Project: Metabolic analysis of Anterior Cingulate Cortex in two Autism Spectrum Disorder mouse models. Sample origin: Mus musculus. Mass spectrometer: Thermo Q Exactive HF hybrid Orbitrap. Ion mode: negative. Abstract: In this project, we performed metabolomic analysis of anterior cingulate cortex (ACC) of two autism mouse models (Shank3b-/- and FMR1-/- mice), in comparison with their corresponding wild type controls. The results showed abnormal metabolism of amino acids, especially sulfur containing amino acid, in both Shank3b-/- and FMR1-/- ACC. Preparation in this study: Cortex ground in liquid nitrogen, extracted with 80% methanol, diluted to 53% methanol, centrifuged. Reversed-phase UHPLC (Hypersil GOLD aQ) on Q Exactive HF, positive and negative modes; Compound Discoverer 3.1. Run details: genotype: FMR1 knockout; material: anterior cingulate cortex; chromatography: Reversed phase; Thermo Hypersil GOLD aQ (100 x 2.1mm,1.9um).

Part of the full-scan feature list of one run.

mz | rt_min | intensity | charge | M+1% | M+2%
355.1957 | 13.09 | 3.4e5 | 1 | 24 | -
291.1610 | 13.09 | 1.2e5 | - | - | -
116.9059 | 13.10 | 1.6e5 | - | - | -
115.8981 | 13.11 | 2.8e5 | - | - | -
177.0560 | 13.11 | 5.1e5 | - | - | -
337.2394 | 13.11 | 1.8e5 | 1 | 27 | -
332.0425 | 13.11 | 1.8e5 | - | - | -
415.2614 | 13.11 | 1.2e5 | - | - | -
321.0581 | 13.12 | 2.1e5 | - | - | -
249.1500 | 13.12 | 1.5e5 | - | - | -
331.0459 | 13.12 | 1.5e5 | - | - | -
442.2614 | 13.12 | 1.0e5 | - | - | -
374.2921 | 13.12 | 2.7e5 | 1 | 26 | -
285.2078 | 13.13 | 5.3e5 | - | - | -
311.1331 | 13.13 | 2.9e5 | - | - | -
278.0499 | 13.13 | 1.8e5 | - | - | -
279.0463 | 13.14 | 1.4e5 | - | - | -
344.8804 | 13.15 | 1.6e5 | - | - | -
473.2207 | 13.16 | 1.5e5 | 1 | 30 | -
349.1698 | 13.16 | 1.1e5 | - | - | -
457.3194 | 13.16 | 1.1e5 | - | - | -
176.0596 | 13.16 | 3.7e5 | - | - | -
314.0789 | 13.16 | 3.2e5 | - | - | -
297.0480 | 13.17 | 6.5e5 | - | - | -
315.0757 | 13.17 | 2.4e5 | - | - | -
298.0472 | 13.17 | 1.3e5 | - | - | -
215.1658 | 13.17 | 1.2e5 | - | - | -
287.2234 | 13.18 | 1.7e5 | - | - | -
243.1971 | 13.19 | 6.3e5 | 1 | 13 | -
265.0307 | 13.19 | 4.9e5 | - | - | -
199.8515 | 13.19 | 3.6e5 | - | - | -
222.0230 | 13.19 | 2.6e5 | - | - | -
303.1824 | 13.19 | 1.4e5 | - | - | -
309.2081 | 13.19 | 1.4e5 | - | - | -
115.9172 | 13.19 | 1.1e5 | - | - | -
264.0343 | 13.19 | 7.0e5 | 1 | 8 | -
115.8988 | 13.19 | 2.9e5 | - | - | -
431.2452 | 13.21 | 3.7e5 | 1 | 29 | -
197.1551 | 13.21 | 8.5e5 | 1 | 11 | -
384.3128 | 13.22 | 7.4e5 | 1 | 22 | -
